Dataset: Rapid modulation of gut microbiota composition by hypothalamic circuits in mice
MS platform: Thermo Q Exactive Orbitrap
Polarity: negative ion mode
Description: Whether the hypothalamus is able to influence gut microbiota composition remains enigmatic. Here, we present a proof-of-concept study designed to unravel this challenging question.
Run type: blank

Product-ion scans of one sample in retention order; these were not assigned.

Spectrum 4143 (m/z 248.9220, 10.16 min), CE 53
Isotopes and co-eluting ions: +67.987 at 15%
61.9884/241;
99.9270/999;
121.1479/172;
141.1159/231;
165.9965/231;
192.1618/230

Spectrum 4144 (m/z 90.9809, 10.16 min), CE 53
56.6855/887;
70.8821/999;
76.6422/792

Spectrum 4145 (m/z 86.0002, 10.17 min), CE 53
59.0026/207;
62.5623/153;
71.1233/181;
86.0001/999

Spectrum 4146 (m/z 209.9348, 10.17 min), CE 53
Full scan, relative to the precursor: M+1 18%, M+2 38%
61.9886/793;
73.9049/702;
81.8831/635;
83.9718/597;
91.9896/807;
107.9901/757;
155.9493/999

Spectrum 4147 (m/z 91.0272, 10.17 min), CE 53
57.4422/942;
57.6706/999;
62.2386/929

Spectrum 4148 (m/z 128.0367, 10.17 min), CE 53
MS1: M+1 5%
51.9760/200;
56.4692/262;
56.6681/228;
74.6296/245;
77.7574/233;
80.0775/224;
82.3404/243;
84.9437/999;
102.6211/282;
119.4273/225

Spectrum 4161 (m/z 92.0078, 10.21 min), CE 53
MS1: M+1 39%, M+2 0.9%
60.4789/895;
61.5982/999;
63.9564/850;
81.5775/934

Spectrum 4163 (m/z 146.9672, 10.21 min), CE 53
61.9883/999

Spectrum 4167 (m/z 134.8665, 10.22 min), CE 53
65.0148/225;
83.9821/73;
91.9930/146;
92.0263/476;
134.8668/999

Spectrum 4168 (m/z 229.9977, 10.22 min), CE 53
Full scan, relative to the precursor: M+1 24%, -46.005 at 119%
55.9693/87;
63.9181/69;
68.9959/999;
69.9993/316;
91.8765/97;
97.9324/110;
112.9868/127;
151.1890/94

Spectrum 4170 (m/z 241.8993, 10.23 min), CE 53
61.9884/218;
64.0195/46;
91.9923/102;
103.9215/999

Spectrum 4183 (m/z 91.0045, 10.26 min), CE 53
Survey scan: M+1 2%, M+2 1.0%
53.0140/783;
56.0012/771;
64.0413/732;
71.9937/999;
73.0787/815

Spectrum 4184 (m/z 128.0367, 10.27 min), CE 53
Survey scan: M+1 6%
52.1730/71;
54.5322/60;
56.7973/70;
59.6447/61;
76.5812/61;
77.4085/65;
81.9163/67;
91.6934/58;
96.7199/74;
128.0366/999

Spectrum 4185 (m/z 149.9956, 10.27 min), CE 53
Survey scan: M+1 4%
91.9927/689;
106.0060/653;
149.9962/999

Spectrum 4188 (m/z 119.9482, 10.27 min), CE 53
61.9884/999;
68.0344/41;
79.0887/44;
79.9840/48;
91.9888/45

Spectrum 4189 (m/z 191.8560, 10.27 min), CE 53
61.9883/999;
66.9398/113;
106.9009/107;
110.9509/103;
132.9841/107;
145.8638/634;
163.8748/460

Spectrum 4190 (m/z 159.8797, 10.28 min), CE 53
54.2423/122;
61.9883/999;
66.2050/155;
66.2261/127;
72.4829/137;
141.8695/579;
159.8802/508

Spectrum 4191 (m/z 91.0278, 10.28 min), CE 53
57.5044/804;
76.8476/974;
84.8030/999

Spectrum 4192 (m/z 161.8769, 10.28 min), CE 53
57.9249/537;
69.3187/517;
75.8633/572;
108.7189/539;
113.7981/567;
122.2624/613;
143.8672/999;
155.0857/512

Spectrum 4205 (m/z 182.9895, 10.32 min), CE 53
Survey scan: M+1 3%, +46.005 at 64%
68.9959/999;
112.9871/260

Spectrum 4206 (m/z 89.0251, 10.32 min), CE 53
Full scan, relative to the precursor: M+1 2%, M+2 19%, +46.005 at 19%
55.0083/37;
56.3421/38;
59.3311/39;
71.8328/41;
89.0251/999

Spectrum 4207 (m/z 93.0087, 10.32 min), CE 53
50.8880/313;
65.0146/425;
66.5071/280;
69.5656/297;
71.5475/344;
79.3336/277;
79.6248/296;
93.0103/999

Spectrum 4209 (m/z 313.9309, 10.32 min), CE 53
61.9883/999

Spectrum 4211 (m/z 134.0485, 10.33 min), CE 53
53.0536/273;
72.8746/280;
107.0376/395;
134.0488/999

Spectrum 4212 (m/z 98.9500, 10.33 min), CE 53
52.0818/74;
66.0461/65;
82.9547/144;
98.9502/999

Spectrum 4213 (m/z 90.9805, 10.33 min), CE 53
65.0710/689;
66.9704/778;
69.7858/768;
74.1529/807;
77.1083/784;
85.1263/999;
88.1972/872

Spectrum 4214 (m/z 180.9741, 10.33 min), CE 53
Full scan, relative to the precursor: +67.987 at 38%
63.2026/520;
64.8982/514;
80.2131/541;
91.9906/999;
167.0559/693

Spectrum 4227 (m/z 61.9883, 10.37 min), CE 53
61.9883/999

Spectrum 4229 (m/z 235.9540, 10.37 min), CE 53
53.6018/41;
61.9883/999;
62.9855/41;
80.1776/42;
141.5036/43;
153.1361/51;
210.4755/50;
221.6902/53

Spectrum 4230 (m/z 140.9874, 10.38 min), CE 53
51.3082/770;
54.3544/716;
58.4190/999;
59.6641/807;
61.6711/802;
68.0306/990;
72.8425/929;
76.0627/809;
90.4779/911;
109.4540/976

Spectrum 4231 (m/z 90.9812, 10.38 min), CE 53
54.9457/764;
59.0424/682;
65.0865/830;
69.4087/815;
72.2750/841;
80.2762/924;
80.3670/999;
81.4782/779

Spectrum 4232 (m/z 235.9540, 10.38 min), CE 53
61.7726/40;
61.9883/999;
91.9910/83;
134.6938/43;
142.7608/52

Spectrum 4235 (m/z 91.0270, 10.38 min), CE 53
52.1122/695;
53.1026/807;
53.3123/842;
69.3438/873;
76.5232/999;
87.3540/944

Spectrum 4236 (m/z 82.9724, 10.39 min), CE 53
82.9547/999;
83.0256/444

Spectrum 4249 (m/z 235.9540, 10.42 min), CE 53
61.9883/999

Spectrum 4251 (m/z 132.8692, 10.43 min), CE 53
68.9961/359;
69.8855/90;
71.9677/113;
91.9909/254;
132.8696/999

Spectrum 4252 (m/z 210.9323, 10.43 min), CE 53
51.0360/678;
58.0215/878;
63.8847/757;
91.9934/999;
122.0199/886;
154.9490/861

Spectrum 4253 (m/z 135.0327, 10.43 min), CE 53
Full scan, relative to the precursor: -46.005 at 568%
65.0146/395;
89.0253/232;
92.0262/999;
93.9627/152;
135.0329/362

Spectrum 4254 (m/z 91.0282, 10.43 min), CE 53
53.7482/798;
68.3970/999

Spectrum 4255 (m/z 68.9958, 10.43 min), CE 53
57.2648/823;
61.1915/999

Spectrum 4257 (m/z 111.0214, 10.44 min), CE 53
66.3480/589;
73.9143/626;
111.0220/999

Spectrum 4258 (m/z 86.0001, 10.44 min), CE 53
61.0124/945;
63.0677/894;
69.2724/999

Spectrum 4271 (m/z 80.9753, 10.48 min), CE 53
78.2047/999

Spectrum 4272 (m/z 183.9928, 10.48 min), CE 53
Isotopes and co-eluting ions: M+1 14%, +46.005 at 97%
68.9959/999;
69.9993/380;
113.9903/167;
169.0937/92

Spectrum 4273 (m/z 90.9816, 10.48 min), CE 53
58.9333/891;
63.1619/972;
80.7128/999

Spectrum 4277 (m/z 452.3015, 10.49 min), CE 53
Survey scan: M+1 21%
60.4480/782;
67.7019/777;
71.5532/782;
74.4080/760;
82.3037/712;
217.5400/951;
217.6724/999;
277.1406/850;
301.7683/996

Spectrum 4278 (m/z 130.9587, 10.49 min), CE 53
63.4539/896;
74.0730/999;
87.9928/850

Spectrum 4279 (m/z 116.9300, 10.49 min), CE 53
50.0242/170;
59.9741/194;
73.0298/999;
91.9899/532

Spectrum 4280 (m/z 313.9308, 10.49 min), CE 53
56.0050/142;
61.9884/999;
65.8854/140;
80.9719/161;
91.9923/439;
134.9087/214

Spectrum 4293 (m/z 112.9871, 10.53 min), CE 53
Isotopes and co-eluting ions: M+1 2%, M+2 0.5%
68.9958/999;
112.9871/44

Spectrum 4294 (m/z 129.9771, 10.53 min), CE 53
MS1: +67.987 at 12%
61.9883/999

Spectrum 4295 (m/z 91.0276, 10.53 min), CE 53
53.1774/761;
64.4610/999;
65.0181/863;
80.1510/771;
82.1649/787;
85.8775/793

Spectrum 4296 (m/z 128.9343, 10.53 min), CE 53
72.9688/271;
82.7980/233;
84.9437/999;
88.3557/227;
118.7240/297

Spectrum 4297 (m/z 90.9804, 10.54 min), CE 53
53.3241/797;
58.4225/999;
63.0655/873

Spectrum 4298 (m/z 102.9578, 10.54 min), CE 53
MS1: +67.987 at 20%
74.1093/760;
82.0618/999;
98.5358/696

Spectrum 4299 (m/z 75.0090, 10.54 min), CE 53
51.4024/115;
53.1467/115;
54.6145/102;
60.5626/111;
62.2292/109;
67.9339/100;
69.1792/113;
75.0092/999

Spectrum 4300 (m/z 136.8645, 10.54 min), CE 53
52.7387/175;
72.6645/229;
78.6372/202;
85.3731/245;
100.2675/188;
114.2360/221;
115.0202/230;
116.3366/191;
124.2759/195;
136.8642/999

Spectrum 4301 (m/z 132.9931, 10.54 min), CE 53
53.0952/193;
55.6205/232;
67.1467/198;
68.9959/999;
86.5089/254;
93.9455/248;
104.8038/218

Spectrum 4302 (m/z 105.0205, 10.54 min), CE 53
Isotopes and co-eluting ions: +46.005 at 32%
59.0138/999;
70.9277/248;
72.6349/220;
74.7468/255;
74.9260/249;
90.6273/250

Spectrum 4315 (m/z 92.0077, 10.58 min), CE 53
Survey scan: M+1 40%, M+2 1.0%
50.5607/760;
51.6390/746;
60.5373/913;
86.6896/999;
88.1056/972
